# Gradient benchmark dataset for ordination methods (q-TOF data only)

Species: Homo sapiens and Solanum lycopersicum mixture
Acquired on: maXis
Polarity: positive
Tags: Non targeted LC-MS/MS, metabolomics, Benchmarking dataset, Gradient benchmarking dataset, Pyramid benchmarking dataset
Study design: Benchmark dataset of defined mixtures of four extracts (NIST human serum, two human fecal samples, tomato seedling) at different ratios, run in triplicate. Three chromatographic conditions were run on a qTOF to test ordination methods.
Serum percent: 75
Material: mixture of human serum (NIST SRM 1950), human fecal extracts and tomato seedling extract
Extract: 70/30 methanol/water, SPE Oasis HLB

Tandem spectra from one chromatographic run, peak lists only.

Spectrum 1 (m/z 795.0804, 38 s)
174.0526 9
175.0554 7
526.8900 5
539.9954 9
644.0106 100
645.0214 8
709.9340 9
710.9427 10
711.9230 17
729.9323 14
731.9446 14

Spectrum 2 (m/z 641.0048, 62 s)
163.0130 5
263.0040 5
300.0002 6
325.1990 5
331.0451 5
331.9501 7
337.2053 7
399.0129 5
456.0014 9
538.0084 5
540.0162 7
582.0131 11
601.9285 12
602.0212 100
603.0160 10
617.9807 5
622.0448 6
637.9703 10

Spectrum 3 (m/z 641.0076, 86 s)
373.9781 6
395.9594 4
455.9840 7
457.9859 6
517.9994 22
519.0141 5
538.0029 5
539.9832 5
540.0146 7
562.0080 8
582.0209 10
583.0182 6
602.0248 100
603.0180 9
619.9549 4
621.9985 4
637.9777 7
641.0037 5

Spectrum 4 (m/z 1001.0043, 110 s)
91.0553 5
119.0485 8
120.0843 6
129.0659 7
133.0636 7
136.0495 6
136.0768 100
137.0779 11
139.0540 5
223.1048 8
226.1224 5
227.0664 7
230.1152 4
244.0866 5
299.1381 7
622.0406 10
995.9089 5
997.8081 4

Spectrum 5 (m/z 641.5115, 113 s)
120.9674 4
144.0699 4
188.0081 4
309.9516 5
393.9873 5
455.9802 8
457.0035 4
518.0033 11
537.9977 5
540.0068 5
542.0021 8
582.0142 9
602.0249 100
603.0145 18
617.9583 6
619.9603 5
637.9633 6
639.9739 9

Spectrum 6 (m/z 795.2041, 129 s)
110.0722 48
155.0850 9
183.0789 8
207.1107 8
213.0913 9
263.1396 100
311.1372 11
382.1834 11
464.2103 14
492.2185 13
540.0118 10
562.2527 8
622.0242 11
709.9349 9
711.9314 13
729.9361 12
731.9261 11
747.9279 8

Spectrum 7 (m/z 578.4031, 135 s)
107.0878 2
114.0915 2
124.1115 2
126.1270 2
145.1021 3
147.1208 3
161.1355 3
162.1370 2
173.1328 2
255.2114 25
256.2127 5
273.2253 3
435.2735 5
560.3902 10
561.4004 4
562.4006 2
576.3893 4
578.4029 100

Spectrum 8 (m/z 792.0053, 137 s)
110.0720 48
155.0842 6
213.0874 11
263.1396 100
264.1437 19
310.1385 14
311.1359 12
322.1529 6
350.1485 11
415.2085 7
421.1812 8
443.2072 6
464.2098 9
492.2216 10
527.7435 12
577.2775 8
577.7787 6
729.9335 6

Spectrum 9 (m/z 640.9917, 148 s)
145.9998 7
323.0882 8
393.9692 7
460.1676 6
477.9818 6
517.9953 11
520.0057 5
521.9776 5
538.0209 9
539.9971 11
561.9907 8
581.9702 5
582.0175 20
583.0169 8
602.0203 100
603.0165 14
617.9716 5
637.9641 12

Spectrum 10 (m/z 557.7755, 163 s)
149.0973 11
161.1338 12
163.1130 7
255.2118 8
414.3367 6
457.2059 59
457.7076 26
458.2088 8
513.2508 6
518.7576 10
519.2546 11
519.7557 6
527.7631 100
528.2653 52
528.7666 20
529.2680 6
548.7690 5
557.7745 16

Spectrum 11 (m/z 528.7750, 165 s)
145.0506 1
147.1168 1
161.1337 3
255.2117 2
273.2212 1
416.3524 6
417.3549 2
457.2059 9
457.7068 4
458.2079 1
462.7505 2
463.2528 1
479.1353 1
519.7649 9
520.2657 6
520.7653 2
521.2705 1
528.7715 100

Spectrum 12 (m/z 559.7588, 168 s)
147.1198 20
161.1343 42
201.0069 20
219.0179 22
237.0289 71
255.2110 30
279.0359 30
345.0510 20
363.0616 72
381.0688 26
389.7051 29
416.3512 100
417.3552 24
470.7331 35
527.7607 26
528.7686 54
529.2733 21
536.7540 21

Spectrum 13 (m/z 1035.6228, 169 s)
115.0387 8
145.0500 41
163.0602 25
255.2116 33
259.0835 8
273.2217 35
295.1026 15
325.1152 9
398.3408 22
399.3416 9
416.3524 100
417.3551 30
435.2741 19
436.2782 8
578.4064 36
579.4070 16
1016.5457 11

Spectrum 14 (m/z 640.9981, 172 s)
517.9987 15
537.9923 5
539.9892 7
561.9976 6
577.3853 6
582.0036 9
582.0469 7
601.9351 6
602.0223 100
603.0194 8
604.0374 7

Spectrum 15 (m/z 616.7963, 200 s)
87.9274 29
153.1233 34
177.0580 94
240.1913 30
319.1977 29
321.0436 34
335.1701 32
339.2213 30
355.2142 47
357.2290 30
393.9722 42
415.9875 34
416.3568 55
475.9967 60
540.0090 100
550.7881 30
558.0164 42
616.7890 66

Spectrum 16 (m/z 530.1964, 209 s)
136.9218 10
154.9324 10
172.9437 13
190.9531 23
195.9598 11
208.9649 10
213.9713 28
345.1680 14
363.1783 13
407.1197 18
408.1235 8
425.1316 29
426.1375 8
443.0756 7
443.1406 100
444.1417 18
445.1416 11
461.1425 7

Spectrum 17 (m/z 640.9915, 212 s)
154.9376 6
357.0639 5
397.1405 6
455.9815 6
457.9727 5
518.0053 7
539.9985 8
541.9926 5
562.0289 9
582.0171 19
602.0234 100
603.0314 18
617.9468 9
618.0220 6
622.0341 6

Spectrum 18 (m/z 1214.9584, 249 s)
120.0801 11
129.0997 10
138.0599 8
144.0680 8
161.0901 8
167.0333 13
186.0776 20
189.0860 13
197.0480 15
204.0873 35
217.0820 14
232.0838 10
256.0863 14
274.0937 100
275.0948 9
284.1206 10
288.1206 12
292.1028 42

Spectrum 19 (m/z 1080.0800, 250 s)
126.0581 14
129.1059 14
138.0583 14
161.0897 9
167.0360 25
186.0768 40
189.0866 14
197.0466 17
204.0895 33
215.0558 15
217.0828 20
256.0814 9
274.0941 100
275.0989 23
288.1155 10
292.1037 32
293.1094 11
316.1147 10

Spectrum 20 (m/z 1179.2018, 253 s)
126.0564 16
138.0574 15
144.0665 19
161.0933 11
167.0343 11
168.0673 8
186.0775 39
189.0866 18
197.0448 13
204.0887 48
217.0821 29
256.0819 11
274.0934 100
275.0976 15
288.1161 7
292.1015 33
316.1177 8
366.1421 10

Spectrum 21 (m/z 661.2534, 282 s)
118.9751 4
123.0420 4
352.1810 4
538.2068 5
556.1809 5
559.2197 20
560.2272 15
561.2108 5
587.2150 7
602.0256 15
619.1511 5
619.2384 100
620.2444 39
621.2453 21
622.0238 5
622.2440 6
657.9818 4
661.2524 16

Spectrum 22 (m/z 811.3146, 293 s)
129.1047 5
168.0415 4
261.0298 5
352.1735 6
409.1658 23
410.1637 5
425.1354 100
425.2264 6
426.1408 22
427.1330 14
428.2087 4
622.0185 4

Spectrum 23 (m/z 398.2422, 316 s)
115.9616 13
131.9720 3
133.9715 11
151.9821 3
170.9836 3
177.9751 4
245.9377 3
247.0916 3
247.9365 7
329.9640 3
331.9529 4
333.9452 3
337.2013 7
339.2198 10
357.2273 5
373.9621 4
393.9717 4
398.2399 100

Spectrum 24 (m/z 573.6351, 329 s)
147.0342 33
149.0154 21
156.0403 56
158.9960 43
167.0235 22
173.0108 23
177.0073 87
191.0260 36
195.0164 25
263.1215 35
289.1486 81
290.1496 34
293.0532 67
307.1594 100
308.1580 25
311.0646 48
540.0086 41
572.0285 54

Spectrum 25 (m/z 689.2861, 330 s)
184.0773 4
497.1853 4
498.1889 5
519.9899 3
540.0088 6
557.2056 4
570.2085 4
582.0134 4
602.0327 5
603.0396 3
657.2497 18
658.2599 24
659.2585 15
660.2643 7
671.2713 14
672.2233 3
672.2795 9
689.2828 100

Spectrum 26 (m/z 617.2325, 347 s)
162.9950 4
201.0074 7
219.0197 5
242.9893 3
264.9709 15
282.9806 26
300.9911 35
317.1809 19
335.1910 17
336.1871 5
357.0133 4
375.0315 6
391.2186 9
477.9893 6
540.0078 12
557.2042 6
558.0183 4
617.2297 100

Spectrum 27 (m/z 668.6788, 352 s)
158.9961 9
177.0095 11
203.0237 11
219.0204 13
277.1365 24
278.1402 10
293.0561 25
294.0602 11
311.0611 31
317.1797 12
321.0451 10
335.1894 17
358.1617 41
358.6653 12
455.1079 20
621.9637 9
622.0290 100
623.0342 16

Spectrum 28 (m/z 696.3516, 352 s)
109.1017 10
145.0512 7
159.1162 15
173.1333 9
243.2103 17
261.2213 49
262.2272 12
277.1408 22
293.0576 16
321.0486 8
335.2605 8
353.2664 14
358.1626 42
358.6654 13
455.1012 10
534.2892 9
537.2994 100
696.3569 8

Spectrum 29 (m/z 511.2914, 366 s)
104.1017 7
124.9981 11
134.0690 6
184.0754 100
240.1023 6
282.0389 6
321.9601 5
322.1328 6
413.2311 5
431.2498 10
449.2146 6
449.2679 11
450.2599 9
467.2690 9
468.2809 7
511.2896 67

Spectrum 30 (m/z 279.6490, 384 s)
86.0985 10
98.9833 10
104.1081 20
112.9901 8
125.0002 28
135.9251 6
136.9322 20
146.9997 6
154.9424 13
162.9492 12
172.9540 19
180.9574 17
181.0262 15
184.0748 100
190.9627 36
198.9675 14
216.9821 36
240.0966 15

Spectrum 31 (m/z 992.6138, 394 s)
155.0101 4
168.0677 4
216.0642 7
263.2395 6
306.2796 9
311.2668 6
337.2748 100
338.2764 20
417.2531 10
460.2846 16
473.1985 7
478.2889 45
479.2984 14
480.2964 5
537.3113 5
547.1738 4
831.0809 5
983.3339 5

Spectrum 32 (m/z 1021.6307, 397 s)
104.1076 10
184.0362 1
184.0741 21
185.0781 2
338.2767 1
483.2491 2
502.3314 8
503.3368 2
520.2191 1
520.3392 100
521.2930 1
521.3428 28
522.3480 6
523.3549 1
542.3219 5
543.3260 2
544.3312 2
677.4002 1

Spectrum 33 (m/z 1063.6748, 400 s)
104.1080 29
184.0744 50
185.0779 2
483.2507 14
484.2541 3
502.3291 7
520.3394 100
521.3411 26
522.3439 3
526.3271 4
542.3212 30
543.3250 9
544.3390 93
545.3429 28
546.3465 5
566.3232 2
1061.6598 2
1063.6729 12

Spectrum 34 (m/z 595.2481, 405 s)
201.0088 20
219.0177 9
240.9710 8
246.9589 7
264.9708 22
282.9803 48
295.1942 5
300.9917 60
301.9917 6
313.2037 17
331.2142 27
357.0144 6
369.2314 10
375.0265 13
387.2466 6
535.2173 5
537.3012 6
595.2440 100

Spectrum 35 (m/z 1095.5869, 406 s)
95.0873 2
109.0295 2
111.0460 2
127.0398 2
151.0069 2
191.0005 6
209.0110 4
239.2381 27
240.2418 4
257.2503 3
313.2752 10
314.2810 2
537.3030 34
538.3060 13
539.2894 100
540.2910 24
541.2841 7
542.2967 2

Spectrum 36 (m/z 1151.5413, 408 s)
184.0751 4
204.0828 2
300.9899 3
353.2597 2
357.0275 2
459.2507 2
518.3224 3
592.3144 2
595.1767 7
595.2452 100
596.2518 29
597.2549 12
598.2462 3
613.2564 12
614.2619 5
615.2596 2
925.5046 3
926.5161 2

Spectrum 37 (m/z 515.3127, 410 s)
104.1080 12
125.0016 5
146.9827 66
180.9502 2
181.0297 3
184.0765 10
216.9791 5
239.2391 5
240.1003 19
241.1044 5
257.2495 8
313.2744 100
314.2747 9
322.9594 3
334.9665 3
335.2592 3
459.2473 38
478.2610 3

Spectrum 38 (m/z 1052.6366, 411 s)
86.0970 2
104.1079 6
146.9816 2
184.0744 100
185.0780 8
186.0773 2
313.2760 1
314.2782 1
459.2483 4
478.3301 2
496.3404 33
497.3458 5
498.3432 2
515.8108 1
518.2618 2
518.3231 11
519.3192 2
542.3349 1

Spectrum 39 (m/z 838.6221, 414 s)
114.0904 4
120.0794 2
147.1176 2
149.1360 2
161.1355 4
173.1311 2
255.2120 16
256.2085 2
257.2289 1
259.2085 2
261.2261 3
262.2236 2
387.2549 2
398.3413 2
695.4751 3
820.6042 4
821.6114 2
838.6163 100

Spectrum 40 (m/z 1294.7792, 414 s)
97.0333 3
115.0434 3
145.0484 4
159.1178 3
255.2160 7
256.2151 4
273.2194 4
369.2379 6
387.2566 4
398.3428 9
405.2653 8
416.3540 23
417.3538 6
423.2751 6
677.3608 4
838.6352 7
839.6115 4
1294.7726 100

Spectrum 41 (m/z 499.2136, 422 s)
86.0973 1
104.1079 12
105.1119 1
125.0006 4
166.0611 1
184.0741 100
185.0774 11
186.0800 1
258.1099 2
313.2757 4
478.3330 3
496.3404 6
497.3403 4

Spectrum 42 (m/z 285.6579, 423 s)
104.1093 17
112.9875 8
131.0023 22
136.9341 10
149.0158 11
154.9431 7
166.0705 10
172.9540 28
180.9570 17
184.0751 100
190.9642 36
192.9552 9
198.9690 32
210.9673 13
216.9787 31
226.0190 7
228.9768 9
246.9928 8

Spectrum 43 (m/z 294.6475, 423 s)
104.1096 13
180.9058 8
184.0745 23
188.9244 25
196.9319 11
206.9333 14
214.9410 71
226.9480 7
229.9892 10
231.9318 18
237.9930 30
254.0002 7
256.0056 100
257.0018 11
258.0010 14
270.9712 13
272.9963 11
274.0160 28

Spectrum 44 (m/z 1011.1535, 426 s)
104.1079 38
105.1105 2
184.0746 1
459.2478 40
460.2498 6
478.3263 1
496.3393 3
510.3553 5
511.3604 1
515.3149 3
515.8158 2
518.3211 100
519.3242 18
520.3286 2
762.9753 2
763.4861 2
926.5237 2
1011.1574 4

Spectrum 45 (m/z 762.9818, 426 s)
86.0982 4
104.1074 100
105.1104 6
184.0758 15
240.1011 6
313.2720 7
459.2464 41
460.2513 6
478.2642 4
478.3287 16
496.3427 8
510.3555 4
515.3188 7
515.8149 5
518.3185 25
519.3248 8
534.2971 3
555.1871 4

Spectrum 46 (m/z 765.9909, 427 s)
104.1081 89
105.1103 10
146.9835 7
184.0742 22
240.0991 5
313.2763 13
459.2486 100
460.2496 23
461.2518 5
478.2601 4
478.3283 15
496.3342 6
510.3484 5
515.3142 5
518.3210 68
519.3234 21
520.3283 5
555.1763 4

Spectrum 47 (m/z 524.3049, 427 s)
104.1075 24
105.1134 6
184.0750 100
214.9403 8
240.0974 9
254.9586 9
258.0070 7
273.0107 7
282.0102 6
300.0158 8
313.2707 6
419.2578 6
478.3270 28
479.3298 8
494.2321 12
496.2342 10
496.3382 13
512.2407 8

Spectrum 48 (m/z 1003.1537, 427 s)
104.1074 74
124.9989 7
146.9765 5
184.0754 37
185.0798 13
313.2761 5
459.1941 5
459.2437 35
460.2479 11
478.3354 15
496.3401 100
497.3445 32
498.3506 5
518.2407 8
518.3230 85
519.3237 20
520.3270 5
991.6681 10

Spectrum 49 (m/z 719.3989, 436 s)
84.0826 5
104.9682 5
127.0399 8
184.0771 9
186.1229 5
190.9959 5
245.0027 5
251.1281 10
285.0992 7
307.2369 5
312.0728 4
469.2081 15
491.2609 15
492.2613 8
622.0261 10
719.3989 100

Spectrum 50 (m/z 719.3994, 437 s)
104.1094 2
109.1002 4
121.0990 3
155.0695 2
185.0403 2
285.0987 3
314.0590 2
409.1217 2
469.2051 10
469.2938 2
470.2222 4
491.2635 24
492.2637 7
493.2572 3
609.1984 2
622.0286 3
719.3969 100

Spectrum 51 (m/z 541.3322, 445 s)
86.0951 5
104.1075 42
146.9808 18
184.0718 15
216.9815 6
240.1026 9
254.9933 3
339.2344 3
339.2882 29
340.2252 4
340.3044 5
441.2402 10
446.2781 3
475.2131 6
476.2125 3
485.2644 100
486.2730 12
504.3445 10

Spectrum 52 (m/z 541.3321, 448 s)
86.0972 4
104.1079 54
146.9834 23
162.9503 3
184.0743 12
216.9788 7
240.0999 4
254.9940 3
339.2219 7
339.2910 28
441.2275 3
445.2002 4
475.2130 11
485.2641 100
486.2654 8
504.2758 3
504.3445 12
505.3516 4

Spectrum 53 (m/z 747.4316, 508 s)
98.9856 5
469.1985 11
519.2948 13
747.4327 100

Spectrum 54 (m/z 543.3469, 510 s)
86.0972 3
104.1085 39
105.1115 3
121.0671 4
146.9841 15
184.0729 7
198.9661 5
216.9826 5
283.2593 3
334.9618 4
341.3076 29
342.3012 3
477.2259 6
487.2818 100
488.2846 5
506.3370 7
506.3651 9
507.3719 4

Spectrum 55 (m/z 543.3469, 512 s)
86.0985 6
104.1084 57
146.9832 17
184.0724 7
216.9809 4
240.0990 4
334.9586 3
341.3053 26
359.2445 2
443.2483 3
465.2282 3
477.2238 4
487.2099 3
487.2799 100
488.2813 7
495.2387 3
506.2916 4
506.3600 13

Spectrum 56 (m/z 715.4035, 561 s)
109.0670 4
121.1038 4
148.1251 3
184.0783 8
243.0847 4
465.2121 14
466.2164 4
491.2585 19
492.2684 5
493.2768 4
715.4069 100

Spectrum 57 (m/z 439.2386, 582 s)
99.9910 6
134.0662 6
257.0087 6
313.2705 6
319.1404 6
319.1896 22
320.1990 6
337.2045 100
338.2065 18
355.2183 14
388.9198 5

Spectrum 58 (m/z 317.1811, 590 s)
107.0846 5
109.1027 5
110.9763 12
128.9904 7
147.0002 5
161.0169 3
165.0088 12
187.0315 4
189.0471 7
207.0561 4
245.1133 5
257.1060 4
261.1194 4
263.0990 4
279.1269 11
291.1281 5
297.1360 4
317.1796 100

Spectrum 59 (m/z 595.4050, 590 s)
98.0967 1
169.0326 1
317.1795 100
318.1831 20
319.1812 1
321.1805 1
335.1900 73
336.1525 2
336.1945 13
337.1949 3
339.1783 2
353.1888 1
358.1958 3
359.2051 2

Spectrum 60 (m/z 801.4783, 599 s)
333.2056 7
456.7271 6
491.1977 6
491.2593 12
540.1281 7
622.4642 5
751.9307 6
799.4485 5
801.4748 100
